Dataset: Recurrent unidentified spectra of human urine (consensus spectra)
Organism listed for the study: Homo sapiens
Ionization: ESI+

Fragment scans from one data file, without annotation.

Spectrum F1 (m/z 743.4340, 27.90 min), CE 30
743.4336,999
184.0729,150
311.2943,51
89.0590,44
232.9279,37
214.9167,32
233.0690,29
133.0851,25
344.8744,23
95.0847,22
70.0644,22
277.0949,22
362.8861,21
81.0691,21
109.1001,20
57.0692,19
375.2139,17
71.0849,17

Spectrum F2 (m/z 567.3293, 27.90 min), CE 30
567.3291,999
232.9275,122
214.9170,119
343.1934,51
362.8854,47
233.0692,40
344.8747,39
277.0949,35
206.9283,31
186.9220,25
250.9384,23
204.9322,21
57.0692,19
188.9176,19
311.2934,17
184.0724,16
281.9719,5
470.2578,5

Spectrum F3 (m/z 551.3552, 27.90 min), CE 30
551.3551,999
232.9275,147
214.9170,137
327.1409,106
215.0156,69
439.2663,55
454.2625,45
95.0847,33
472.2727,28
57.0691,27
255.9434,25
81.0690,22
250.9379,21
71.0847,18
83.0846,15
85.1003,14
97.1003,14
109.1001,13

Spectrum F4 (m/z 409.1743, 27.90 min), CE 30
178.2261,999
232.9283,937
236.9214,901
214.9180,782
247.9039,587
233.0708,550
334.8114,504
80.9479,477
84.9598,459
308.8081,428
277.0962,404
295.8061,371
314.8145,350
223.8757,329
90.9767,323
218.9103,312
319.1604,287
220.9065,266

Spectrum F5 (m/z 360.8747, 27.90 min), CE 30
230.9931,999
268.2999,163
91.0542,142
90.9766,126
200.9830,106
275.9228,104
332.8150,102
247.9270,102
272.9957,88
292.0099,88
291.0064,79
204.9771,77
229.9958,67
214.9176,61
184.9834,56
166.9726,54
171.9177,51
232.9278,46

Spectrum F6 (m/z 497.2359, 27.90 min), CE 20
497.2357,999
496.2446,10

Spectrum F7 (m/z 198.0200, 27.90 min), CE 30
175.0039,999
98.0602,435
198.0199,236
126.9828,187
193.0145,120
100.9672,98
117.9825,75
115.9642,63
156.9931,55
140.9985,52
118.9777,47
144.9934,45
170.0240,41
84.9599,31
152.0819,30
188.0344,26
133.9747,24
189.0197,23

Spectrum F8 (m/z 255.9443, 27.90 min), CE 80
130.9330,999
56.9650,896
84.9599,617
148.9436,426
102.9705,138
171.9596,122
176.9385,114
158.9279,110
120.9810,55
125.9865,53
166.9542,40
112.9225,30
199.9545,25
143.9970,21
97.9915,18
74.9311,18
194.9491,18
189.9701,14

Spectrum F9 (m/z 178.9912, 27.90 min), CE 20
127.9802,999
155.9751,960
137.9645,670
109.9696,443
178.9911,210
150.9962,192
145.9907,149
132.9591,149
114.9485,148
155.9338,112
137.9232,76
141.9594,60
96.9380,58
114.9718,35
141.9958,30
169.9908,29
92.9668,29
142.9672,23

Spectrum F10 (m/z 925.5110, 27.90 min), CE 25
343.1925,999
341.3031,696
399.2189,176
298.9815,171
477.2273,121
361.2719,112
479.1854,109
344.1959,88
316.9926,62
342.3065,61
925.5098,52
361.2034,50
280.9714,44
384.2192,39
340.9928,35
567.2015,34
585.2123,30
321.9979,28

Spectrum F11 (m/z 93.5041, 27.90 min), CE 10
91.0013,999
81.9960,302
71.0293,59
91.0229,48
51.9401,32
79.0094,17
72.9908,17
82.0177,17
70.0041,13

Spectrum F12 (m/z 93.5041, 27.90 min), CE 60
63.9288,999
80.9315,932
51.9401,221
56.9650,142
60.9578,66
61.9280,58
65.0387,37
66.0465,32
62.9291,32
64.9548,32
71.0291,24
58.9978,22
77.0084,21
58.9327,19
51.0229,16
52.9401,13

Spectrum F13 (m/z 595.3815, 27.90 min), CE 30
595.3813,999
232.9276,95
214.9170,90
184.0726,32
250.9380,22
255.9436,20
352.8569,10
362.8855,9
344.8750,9
264.2681,7
334.8462,6

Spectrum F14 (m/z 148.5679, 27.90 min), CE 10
137.0598,999
128.0546,443
123.9645,301
124.9678,264
100.0759,208
107.9600,184
105.9540,113
121.9729,108
119.0493,95
106.9573,86
146.9804,69
146.0651,60
125.0295,58
104.0308,33
144.0676,29
88.9527,27
120.9649,25
122.9945,24

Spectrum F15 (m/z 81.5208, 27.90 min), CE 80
56.9649,999
67.0418,94
54.0420,43
53.0386,41
79.0179,23

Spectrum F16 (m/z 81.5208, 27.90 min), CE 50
56.9650,999
79.0181,143
67.0418,139
70.0127,70
54.0421,47
53.0387,35
74.9755,15

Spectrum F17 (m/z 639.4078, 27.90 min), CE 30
639.4076,999
298.9833,74
264.2681,61
184.0726,44
316.9940,31
477.2283,28
232.9274,27
214.9170,26
280.9728,24
495.2391,21
373.0200,18
265.2712,18
95.0847,13
228.9777,12
318.8755,12
172.9515,11
372.9828,9
81.0690,9

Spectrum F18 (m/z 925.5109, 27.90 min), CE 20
341.3028,999
343.1922,991
925.5107,622
479.1852,270
477.2271,197
399.2186,179
361.2717,175
585.2112,103
621.2698,87
533.2536,85
342.3062,83
344.1957,82
497.1957,54
89.0567,53
355.0679,51
133.0830,51
361.2028,49
340.9923,47

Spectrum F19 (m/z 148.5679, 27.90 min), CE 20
137.0598,999
128.0546,442
123.9646,352
124.9678,299
100.0759,163
105.9540,115
119.0493,95
106.9573,93
64.9274,70
146.9805,59
146.0652,56
120.9651,49
121.0286,47
107.9601,46
121.9730,45
104.0308,44
88.9527,40
144.0677,28

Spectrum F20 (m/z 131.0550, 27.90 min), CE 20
90.0286,999
99.0339,501
100.0761,133
56.9651,69
88.0275,44
115.9646,42
88.0046,27
79.0222,26
111.0438,22
106.0418,22
74.9757,19
78.9993,18
111.0207,12

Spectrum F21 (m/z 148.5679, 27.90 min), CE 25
137.0598,999
128.0546,428
123.9645,351
124.9678,306
64.9274,179
100.0759,162
105.9539,120
121.0286,90
106.9573,87
119.0493,87
146.9804,64
120.9651,60
146.0650,56
56.9649,45
88.9527,42
107.9600,40
60.9578,40
104.0307,37

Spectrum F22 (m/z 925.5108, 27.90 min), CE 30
343.1924,999
341.3030,459
298.9817,276
399.2188,140
316.9924,115
477.2272,113
479.1852,86
344.1957,84
280.9712,68
361.2718,55
361.2030,47
321.9978,47
95.0828,46
384.2191,43
342.3064,38
81.0671,35
172.9497,35
71.0827,33

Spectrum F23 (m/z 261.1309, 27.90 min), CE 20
261.1311,999

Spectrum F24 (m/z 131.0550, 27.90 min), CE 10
90.0286,999
99.0340,392
111.0438,30
100.0761,23
106.0418,16
111.0207,16
56.9651,11

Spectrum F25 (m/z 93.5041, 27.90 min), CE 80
63.9288,999
80.9315,244
51.9401,117
56.9650,75
61.9280,39
60.9579,26
62.9291,17
64.9547,16
51.0230,15
77.0084,14
58.9978,13
65.0387,13
58.9327,13

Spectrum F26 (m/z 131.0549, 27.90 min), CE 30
90.0286,999
100.0761,304
56.9651,231
99.0340,95
79.0221,88
115.9646,88
88.0275,44
78.9992,41
74.9757,40
82.0655,34
88.0046,21
70.0169,16
101.0794,14

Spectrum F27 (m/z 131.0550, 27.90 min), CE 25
90.0286,999
100.0762,194
56.9651,124
79.0221,55
99.0340,55
115.9647,47
78.9992,26
88.0275,25
74.9757,23
70.0170,12
88.0047,10

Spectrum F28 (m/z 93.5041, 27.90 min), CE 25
91.0013,999
71.0293,446
80.9315,424
51.9401,387
81.9960,285
56.9650,197
79.0094,140
60.9579,101
63.9287,81
70.0041,80
80.0345,66
66.0466,66
62.0239,48
64.9547,40
69.0097,34
88.0145,29
62.9290,27
65.0386,25

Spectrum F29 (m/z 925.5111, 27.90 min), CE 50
172.9502,999
343.1928,586
154.9396,522
136.9290,194
298.9822,189
190.9608,175
195.9663,138
210.9660,135
56.9626,122
280.9716,96
316.9927,95
228.9766,94
177.9557,78
67.0520,66
95.0834,63
81.0677,61
341.2346,60
196.9503,58

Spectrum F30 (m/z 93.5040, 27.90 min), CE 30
91.0013,999
80.9315,724
51.9401,544
71.0292,475
56.9649,283
81.9960,202
63.9288,189
60.9578,152
79.0094,111
80.0345,110
66.0465,106
70.0041,69
64.9548,55
88.0145,47
62.0239,47
62.9290,46
65.0386,44
52.9401,32

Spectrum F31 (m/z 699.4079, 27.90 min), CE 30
699.4076,999
331.1872,57
232.9274,52
214.9169,52
311.2938,42
233.0688,29
89.0587,28
184.0723,27
133.0850,17
277.0949,16
104.9994,15
71.0845,14
362.8854,13
95.0845,10
344.8751,9
57.0690,5

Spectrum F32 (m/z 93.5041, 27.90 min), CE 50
80.9315,999
63.9287,670
51.9401,188
56.9650,139
60.9578,82
61.9280,52
71.0292,40
65.0387,37
66.0466,37
64.9548,31
58.9978,24
62.9291,21
77.0083,20
58.9326,17
51.0229,17
52.9401,10

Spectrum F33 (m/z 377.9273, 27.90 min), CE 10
228.9981,999
377.9265,966
336.9738,456
290.9686,191
308.9796,119
239.9051,111
229.9962,63
354.9849,52
336.9508,49
230.9934,32
229.8765,27
238.9069,23
195.1229,17
247.9035,12
354.8563,11

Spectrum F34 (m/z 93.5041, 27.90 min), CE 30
80.9315,999
51.9401,535
91.0013,320
71.0293,300
63.9288,229
56.9650,223
60.9578,128
66.0466,121
81.9960,81
79.0094,67
70.0040,51
62.9291,49
64.9547,44
80.0344,44
65.0386,32
52.9401,28
62.0238,28
61.9278,23

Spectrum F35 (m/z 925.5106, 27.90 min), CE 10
925.5101,999
641.2372,7
133.0809,6
177.1075,5

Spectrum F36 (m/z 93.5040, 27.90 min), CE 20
91.0013,999
81.9960,268
71.0293,198
51.9401,131
56.9650,60
79.0094,56
80.9315,44
70.0041,37
80.0345,29
60.9578,24
62.0239,21
72.9907,15
91.0228,14
69.0097,13
66.0464,12
88.0145,12
63.9287,11

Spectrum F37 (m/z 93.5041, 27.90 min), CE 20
91.0013,999
81.9960,292
71.0293,143
51.9401,88
79.0094,39
56.9650,35
70.0041,31
91.0230,20
80.9316,19
80.0345,18
72.9908,14
62.0239,14
60.9578,13

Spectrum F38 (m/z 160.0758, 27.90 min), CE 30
137.0599,999
128.0545,911
119.0494,146
108.0390,90
99.0338,44
156.0335,36
160.0760,34
144.0678,27
140.0646,25
149.0698,23
100.0760,21
56.9650,20
82.0654,19
136.0521,17
135.0625,17
150.0679,16
97.0327,15
127.0469,15

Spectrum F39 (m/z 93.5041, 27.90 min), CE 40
80.9315,999
63.9288,382
51.9401,228
56.9650,160
60.9579,103
71.0293,65
66.0466,62
61.9280,39
64.9548,38
65.0386,29
80.0344,27
62.9291,24
91.0011,19
58.9978,17
58.9327,16
77.0083,15
82.0139,12
52.9401,11

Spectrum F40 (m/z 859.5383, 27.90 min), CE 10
859.5374,999
858.5203,7

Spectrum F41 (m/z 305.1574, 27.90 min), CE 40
305.1571,999
84.9599,306
102.9704,65
197.8867,50
196.8892,41
125.9863,35
120.9810,27
143.9969,21
231.8852,20
116.8779,14
152.8990,12
134.8886,12
220.9029,11
168.8938,11
169.8917,11
56.9647,9
179.8762,8
176.8678,6

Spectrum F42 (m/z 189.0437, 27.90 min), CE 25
137.0599,999
119.0018,944
56.9649,786
163.0279,513
128.0546,448
100.9912,384
137.0124,228
121.9729,174
145.0174,171
142.0178,132
143.0018,94
161.0124,89
119.0493,81
120.9651,72
186.0440,69
160.0283,51
181.0385,35
103.9624,34

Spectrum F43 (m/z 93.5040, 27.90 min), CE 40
80.9315,999
63.9287,310
51.9401,301
56.9649,154
71.0293,108
60.9578,88
91.0013,69
66.0465,68
62.9291,44
80.0344,34
64.9548,34
61.9278,32
65.0385,27
58.9977,18
79.0092,17
52.9401,15
77.0083,11
57.9348,11

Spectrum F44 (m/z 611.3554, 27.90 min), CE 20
611.3551,999
356.0700,189
355.0695,162
357.0670,76
221.0841,35
239.0943,29
282.9043,28
299.0611,26
350.8919,26
300.0621,20
472.2355,20
214.9169,19
311.2936,19
232.9275,18
474.8336,16
222.0843,16
240.0947,14
89.0589,13

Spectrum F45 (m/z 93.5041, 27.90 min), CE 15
91.0013,999
81.9961,217
71.0293,88
51.9401,76
80.0345,28
56.9650,27
79.0094,18
91.0229,17
72.9908,16
88.0146,12
70.0041,11

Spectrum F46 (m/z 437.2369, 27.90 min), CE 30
437.2364,999
232.9287,224
214.9178,124
250.9389,73
220.9345,47
84.9598,38
90.9766,38
255.9451,14
206.9289,11
276.8639,11

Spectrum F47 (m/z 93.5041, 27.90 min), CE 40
80.9315,999
63.9287,328
51.9401,195
56.9649,146
60.9578,96
71.0292,76
66.0466,49
61.9279,37
64.9548,32
65.0386,25
58.9978,25
62.9290,23
91.0010,18
77.0083,15
58.9326,11
82.0137,11

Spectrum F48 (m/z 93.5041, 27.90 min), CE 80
63.9288,999
80.9315,182
51.9401,116
56.9649,112
61.9280,46
60.9578,36
64.9548,22
58.9978,21
77.0083,19
51.0229,19
65.0386,12
58.9327,12
62.9290,11

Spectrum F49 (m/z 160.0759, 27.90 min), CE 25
128.0545,999
137.0599,891
119.0494,170
160.0760,34
140.0646,29
144.0679,23
149.0699,21
135.0625,18
150.0679,16
108.0391,13

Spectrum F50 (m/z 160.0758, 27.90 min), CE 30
128.0545,999
137.0599,926
119.0494,158
108.0390,46
160.0760,33
140.0646,28
99.0338,27
156.0335,24
144.0678,24
149.0699,22
135.0625,18
150.0678,17
100.0760,13
56.9650,11
82.0654,11
127.0470,10

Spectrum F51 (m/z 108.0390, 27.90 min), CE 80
65.9256,999
51.9401,331
68.9428,296
66.9267,211
56.9649,94
86.9532,87
104.9638,75
53.0386,43
80.0495,38
67.9243,38
93.0571,33
63.9286,32
65.0385,30
66.9483,25
85.0069,21
51.0230,14
92.0495,10

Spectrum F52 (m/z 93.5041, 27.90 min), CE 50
80.9315,999
63.9288,516
51.9401,186
56.9650,160
60.9578,110
66.0466,55
71.0293,52
61.9280,46
64.9549,41
65.0387,35
80.0345,31
77.0084,21
62.9291,20
58.9978,19
58.9326,17
57.9348,12
52.9401,12
82.9469,12

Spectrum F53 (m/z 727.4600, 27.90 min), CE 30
727.4599,999
359.2187,56
232.9275,43
214.9171,43
184.0723,32
318.8755,27
362.8852,27
336.8861,25
95.0846,24
344.8748,21
86.0955,21
89.0588,19
81.0690,18
448.8338,17
109.1003,15
71.0847,15
357.2029,14
227.1999,14

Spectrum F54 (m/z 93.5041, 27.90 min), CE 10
91.0013,999
81.9960,317
71.0293,56
91.0230,40
51.9402,32
79.0094,20
72.9908,18
70.0041,15
82.0178,15
89.0038,11

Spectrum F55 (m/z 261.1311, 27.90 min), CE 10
261.1310,999

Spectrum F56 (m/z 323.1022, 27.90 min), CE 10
277.0965,999
323.1021,345
258.8922,149
276.8651,114
282.9058,86
282.8591,79
300.8691,78
281.8593,67
299.8721,51
240.8813,48
294.8749,48
281.9081,46
276.9018,44
258.8545,37
300.9172,29
281.9717,21
317.8911,17
299.9826,13

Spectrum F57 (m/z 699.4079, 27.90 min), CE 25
699.4074,999
331.1875,107
264.2679,53
311.2936,35
184.0724,32
89.0589,27
214.9169,26
232.9274,26
133.0851,23
104.9996,20
369.3507,17
71.0847,17
86.0956,15
344.8744,14
57.0691,13
362.8853,12
70.0643,11
380.8579,10

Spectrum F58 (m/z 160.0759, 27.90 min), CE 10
128.0545,999
137.0601,725
119.0495,175
160.0761,37
140.0646,36
149.0700,22
144.0679,19
135.0626,18
150.0679,16

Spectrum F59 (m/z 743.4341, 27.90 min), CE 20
743.4336,999
311.2937,75
133.0847,35
89.0585,31
474.8329,23
232.9271,15
312.2974,15
299.0613,9
214.9157,8
369.3509,6

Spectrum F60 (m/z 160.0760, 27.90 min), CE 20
137.0600,999
128.0546,948
119.0495,148
160.0761,33
149.0700,27
144.0679,26
140.0646,26
150.0679,18
135.0626,16

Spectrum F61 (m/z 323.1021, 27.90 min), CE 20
277.0964,999
277.8538,356
278.0998,308
259.8432,272
300.8698,119
233.0701,95
282.8591,83
251.0807,25
259.8893,24
282.9060,18
234.0737,16
207.0544,15
295.1073,15
300.1488,15
282.1379,13
189.0438,13
241.8334,13
278.8514,12

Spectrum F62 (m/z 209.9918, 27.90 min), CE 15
166.0018,999
168.9588,243
209.9923,229
117.9597,140
124.9689,137
186.9694,109
187.0628,84
118.9594,72
186.9941,54
168.9890,45
204.9202,45
186.9087,38
167.9863,34
181.9981,25
135.9699,22
100.0758,21
163.9877,16
158.9860,16

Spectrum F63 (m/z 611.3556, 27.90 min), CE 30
611.3552,999
472.2351,84
356.0699,72
232.9276,69
355.0692,68
214.9168,65
184.0724,39
285.0086,37
264.2680,37
91.0563,35
221.0834,35
73.0458,35
357.0671,34
239.0941,34
454.2630,31
344.8743,30
426.2296,28
282.9042,27

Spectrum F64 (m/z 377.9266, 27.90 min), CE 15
228.9980,999
290.9685,555
308.9790,387
336.9741,194
377.9264,167
229.9968,77
331.9947,71
336.9504,63
239.9052,52
247.9037,39
230.9931,32
90.9768,26
372.8654,23
206.9296,23
354.9848,17
354.8545,11

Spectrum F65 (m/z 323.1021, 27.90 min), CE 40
187.8584,999
163.0281,900
179.8767,793
189.0438,768
207.0543,722
233.0701,699
84.9600,476
277.8528,355
259.8426,323
197.8425,285
145.0175,241
169.8922,233
100.9673,230
119.0020,220
234.0734,195
210.8746,150
277.0964,147
56.9650,135

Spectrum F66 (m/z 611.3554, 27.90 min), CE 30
611.3552,999
264.2681,165
356.0700,146
355.0697,113
214.9171,98
317.2080,94
262.2522,88
282.9046,85
232.9274,82
357.2392,77
285.0092,72
73.0461,66
184.0726,59
91.0567,58
357.0672,57
221.0839,55
287.1977,50
362.8862,49

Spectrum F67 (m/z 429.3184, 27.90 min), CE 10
429.3183,999
364.8852,23
359.0279,17
382.8952,12
411.3109,9
271.1532,7
406.9118,6
365.9800,6
346.8751,6
387.8666,6
388.9004,5

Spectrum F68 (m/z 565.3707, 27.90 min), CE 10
565.3719,999
565.3360,7
564.6455,7
564.8253,7

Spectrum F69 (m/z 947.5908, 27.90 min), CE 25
947.5902,999
320.9618,243
607.1927,160
587.2241,107
302.9512,56
785.4392,55
286.9859,36
661.2608,31
343.9779,30
89.0544,26
311.2904,23
338.9728,23
90.9713,22
59.0436,18
288.9177,18
341.3009,18
299.0576,17
608.1959,17

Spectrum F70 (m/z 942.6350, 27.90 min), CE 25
89.0546,999
133.0810,742
87.0389,410
291.2278,331
71.0803,236
247.2013,230
177.1075,196
85.0960,153
131.0654,137
175.0918,82
147.0756,72
165.0863,69
57.0646,66
121.0598,60
942.6441,59
273.2171,50
149.0913,48
117.0860,39

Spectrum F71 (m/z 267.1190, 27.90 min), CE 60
158.0663,999
176.0769,199
84.9599,196
56.9650,185
192.9114,177
181.0823,148
140.0557,93
123.0530,84
210.9218,80
100.0760,51
174.9008,51
102.9705,40
199.0930,33
215.9277,31
186.0614,29
156.8901,19
170.8897,17
172.0821,14

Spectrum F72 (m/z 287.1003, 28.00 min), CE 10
287.1002,999
222.8985,397
240.9097,222
204.8881,204
245.9147,133
245.8797,94
263.8904,92
246.9178,72
264.9280,67
263.9262,57
247.0127,48
246.0072,38
270.0739,26
222.9916,26
246.9683,24
223.9033,17
223.9732,16
246.8804,14

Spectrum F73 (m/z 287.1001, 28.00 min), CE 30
222.8986,999
240.9098,517
84.9595,496
204.8881,487
235.8954,281
194.9027,264
287.1001,239
123.0527,209
176.8933,183
240.8743,161
85.0282,157
245.9152,148
223.9729,140
212.9141,140
118.9672,108
151.0478,97
102.9698,96
205.9625,82

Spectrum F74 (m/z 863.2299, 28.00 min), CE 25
275.0598,999
293.0703,850
511.1653,632
281.0770,92
332.8956,40
316.0876,38
547.4250,38
216.7700,38
556.1302,36
311.0804,35
451.1524,35
392.8380,34
259.0949,34
667.2142,33
269.9254,33
270.2583,33
287.9544,32
301.2206,32
